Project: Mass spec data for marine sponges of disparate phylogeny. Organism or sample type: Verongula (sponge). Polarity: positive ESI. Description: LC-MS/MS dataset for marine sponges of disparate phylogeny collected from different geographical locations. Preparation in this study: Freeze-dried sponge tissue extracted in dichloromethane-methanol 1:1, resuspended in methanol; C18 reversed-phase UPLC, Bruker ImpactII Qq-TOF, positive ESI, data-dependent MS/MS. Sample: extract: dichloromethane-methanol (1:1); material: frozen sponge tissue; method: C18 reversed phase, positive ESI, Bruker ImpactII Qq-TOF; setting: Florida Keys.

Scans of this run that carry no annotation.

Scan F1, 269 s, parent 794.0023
{"mz_values": [318.0519, 316.0539, 258.9786, 256.9806, 319.0553, 317.0573, 216.9681, 214.9697],
 "intensity_values": [100, 84, 21, 18, 15, 14, 5, 5]}

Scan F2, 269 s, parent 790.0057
{"mz_values": [316.0536, 318.0518, 256.9804, 317.0570, 258.9783, 319.0552, 214.9696],
 "intensity_values": [100, 52, 18, 12, 10, 4, 4]}

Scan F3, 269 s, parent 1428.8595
{"mz_values": [476.9586, 474.9607, 478.9567, 477.9617, 475.9641, 479.9602, 138.0659],
 "intensity_values": [100, 47, 43, 17, 9, 6, 4]}

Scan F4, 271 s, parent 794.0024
{"mz_values": [318.0521, 316.0540, 258.9789, 256.9808, 317.0576, 319.0556, 216.9680, 214.9702],
 "intensity_values": [100, 85, 21, 18, 14, 13, 5, 5]}

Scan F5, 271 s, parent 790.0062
{"mz_values": [316.0539, 318.0520, 256.9804, 317.0573, 258.9782, 319.0554],
 "intensity_values": [100, 52, 19, 12, 10, 5]}

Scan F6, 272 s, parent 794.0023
{"mz_values": [318.0520, 316.0540, 258.9788, 256.9807, 317.0575, 319.0553, 216.9683, 214.9699],
 "intensity_values": [100, 84, 21, 18, 13, 13, 5, 5]}

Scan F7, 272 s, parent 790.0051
{"mz_values": [316.0536, 318.0518, 256.9804, 317.0573, 258.9784, 319.0548, 214.9697],
 "intensity_values": [100, 52, 19, 12, 10, 5, 4]}

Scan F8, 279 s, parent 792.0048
{"mz_values": [316.0543, 318.0518, 256.9801, 317.0569, 258.9792, 319.0556, 214.9697, 216.9678],
 "intensity_values": [100, 82, 19, 16, 13, 12, 5, 4]}

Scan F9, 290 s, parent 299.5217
{"mz_values": [219.0398, 233.0549, 234.0626, 192.0288, 126.1023, 205.0366, 220.0427],
 "intensity_values": [100, 82, 66, 19, 19, 18, 11]}

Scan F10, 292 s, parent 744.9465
{"mz_values": [351.9724, 349.9745, 353.9707, 292.8989, 290.9011, 350.9778, 352.9759],
 "intensity_values": [100, 97, 17, 12, 12, 11, 9]}

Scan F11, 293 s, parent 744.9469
{"mz_values": [349.9741, 351.9721, 353.9700, 292.8986, 290.9010, 350.9776, 352.9756],
 "intensity_values": [100, 99, 16, 13, 12, 11, 9]}

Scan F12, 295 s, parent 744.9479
{"mz_values": [351.9718, 349.9739, 353.9700, 290.9007, 292.8985, 350.9773, 352.9751],
 "intensity_values": [100, 100, 16, 12, 12, 11, 10]}
